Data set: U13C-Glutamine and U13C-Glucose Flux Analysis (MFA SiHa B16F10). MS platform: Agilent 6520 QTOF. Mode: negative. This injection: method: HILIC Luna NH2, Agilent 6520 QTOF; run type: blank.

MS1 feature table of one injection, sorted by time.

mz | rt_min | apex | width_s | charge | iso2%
371.005 | 29.03 | 9.5e2 | 17 | - | -
484.884 | 29.03 | 9.2e2 | 38 | - | -
460.970 | 29.05 | 1.9e3 | 152 | - | -
209.070 | 29.05 | 1.5e3 | 41 | - | -
317.897 | 29.05 | 1.1e3 | 18 | - | -
227.204 | 29.05 | 1.1e3 | 45 | - | -
272.105 | 29.08 | 1.1e3 | 13 | - | -
562.856 | 29.08 | 1.1e3 | 4 | - | -
389.018 | 29.10 | 1.0e3 | 74 | - | -
641.369 | 29.10 | 1.0e3 | 28 | - | -
297.031 | 29.12 | 1.7e3 | 18 | - | -
473.288 | 29.12 | 1.2e3 | 59 | - | -
277.121 | 29.13 | 1.3e3 | 20 | - | -
880.022 | 29.13 | 1.2e3 | 86 | - | -
461.969 | 29.13 | 1.1e3 | 11 | - | -
317.890 | 29.15 | 1.0e3 | 6 | - | -
286.105 | 29.15 | 1.0e3 | 10 | - | -
155.062 | 29.17 | 1.1e3 | 43 | - | -
320.888 | 29.17 | 1.1e3 | 35 | - | -
377.191 | 29.17 | 1.1e3 | 27 | - | -
381.906 | 29.18 | 1.4e3 | 44 | - | -
196.994 | 29.18 | 1.4e3 | 8 | - | -
358.992 | 29.18 | 1.3e3 | 33 | - | -
340.897 | 29.18 | 1.2e3 | 64 | - | -
199.171 | 29.18 | 1.2e3 | 79 | - | -
319.887 | 29.18 | 1.1e3 | 10 | - | -
407.259 | 29.20 | 1.1e3 | 6 | - | -
212.080 | 29.20 | 9.5e2 | 36 | - | -
537.951 | 29.22 | 1.3e3 | 59 | - | -
407.158 | 29.22 | 1.0e3 | 38 | - | -
673.249 | 29.22 | 1.0e3 | 6 | 1 | -
673.255 | 29.23 | 1.1e3 | 36 | 1 | -
362.907 | 29.23 | 1.0e3 | 9 | - | -
390.967 | 29.25 | 1.5e3 | 59 | - | -
435.974 | 29.25 | 1.4e3 | 117 | - | -
334.148 | 29.27 | 1.8e3 | 18 | - | -
361.192 | 29.27 | 1.3e3 | 6 | - | -
209.070 | 29.28 | 1.6e3 | 85 | - | -
387.950 | 29.28 | 1.0e3 | 26 | - | -
210.933 | 29.30 | 1.9e3 | 79 | - | -
461.974 | 29.30 | 9.8e2 | 79 | - | -
312.908 | 29.32 | 2.0e3 | 20 | - | -
381.908 | 29.32 | 1.4e3 | 18 | - | -
275.885 | 29.32 | 1.2e3 | 33 | - | -
317.899 | 29.32 | 1.1e3 | 9 | - | -
170.005 | 29.32 | 9.5e2 | 39 | - | -
325.030 | 29.33 | 1.2e3 | 31 | - | -
983.000 | 29.35 | 1.3e3 | 29 | - | -
459.972 | 29.35 | 1.2e3 | 47 | - | -
297.029 | 29.37 | 1.7e3 | 14 | - | -
249.037 | 29.37 | 1.2e3 | 6 | - | -
284.269 | 29.37 | 1.1e3 | 31 | - | -
430.970 | 29.37 | 1.0e3 | 7 | - | -
489.281 | 29.37 | 9.7e2 | 10 | - | -
353.858 | 29.40 | 1.3e3 | 23 | - | -
235.109 | 29.40 | 1.0e3 | 20 | - | -
353.136 | 29.40 | 9.3e2 | 13 | - | -
267.149 | 29.42 | 1.9e3 | 39 | - | -
539.948 | 29.42 | 1.2e3 | 86 | - | -
317.891 | 29.42 | 9.5e2 | 9 | - | -
362.902 | 29.42 | 9.5e2 | 21 | - | -
210.935 | 29.43 | 1.7e3 | 18 | - | -
233.047 | 29.43 | 1.2e3 | 24 | - | -
439.115 | 29.45 | 1.9e3 | 59 | - | -
330.917 | 29.45 | 1.0e3 | 85 | - | -
438.971 | 29.45 | 9.2e2 | 14 | - | -
395.391 | 29.47 | 1.6e3 | 35 | - | -
319.890 | 29.47 | 1.0e3 | 60 | - | -
371.867 | 29.47 | 1.0e3 | 34 | - | -
394.975 | 29.47 | 9.3e2 | 17 | - | -
481.427 | 29.48 | 1.6e3 | 31 | - | -
276.100 | 29.48 | 9.7e2 | 7 | - | -
484.879 | 29.48 | 9.4e2 | 5 | - | -
249.033 | 29.50 | 1.4e3 | 7 | - | -
410.247 | 29.50 | 9.2e2 | 15 | - | -
361.192 | 29.52 | 1.3e3 | 19 | - | -
277.124 | 29.52 | 1.3e3 | 37 | - | -
655.390 | 29.52 | 1.0e3 | 34 | - | -
192.912 | 29.52 | 9.6e2 | 53 | - | -
377.186 | 29.53 | 1.2e3 | 21 | - | -
202.054 | 29.57 | 1.5e3 | 73 | - | -
475.294 | 29.57 | 1.1e3 | 17 | - | -
213.188 | 29.57 | 1.0e3 | 90 | - | -
300.970 | 29.57 | 9.2e2 | 32 | - | -
284.270 | 29.58 | 9.6e2 | 13 | - | -
227.202 | 29.60 | 1.1e3 | 49 | - | -
168.966 | 29.60 | 1.0e3 | 73 | - | -
275.881 | 29.60 | 9.9e2 | 8 | - | -
361.189 | 29.62 | 1.3e3 | 30 | - | -
520.922 | 29.62 | 9.5e2 | 15 | - | -
360.936 | 29.63 | 1.4e3 | 43 | - | -
175.165 | 29.63 | 1.2e3 | 8 | - | -
399.864 | 29.63 | 1.1e3 | 7 | - | -
407.265 | 29.63 | 1.1e3 | 44 | - | -
220.068 | 29.63 | 1.0e3 | 20 | - | -
473.282 | 29.63 | 9.7e2 | 5 | - | -
380.969 | 29.65 | 1.5e3 | 21 | - | -
265.008 | 29.65 | 1.4e3 | 9 | - | -
290.060 | 29.65 | 1.0e3 | 7 | - | -
234.078 | 29.65 | 1.0e3 | 7 | - | -
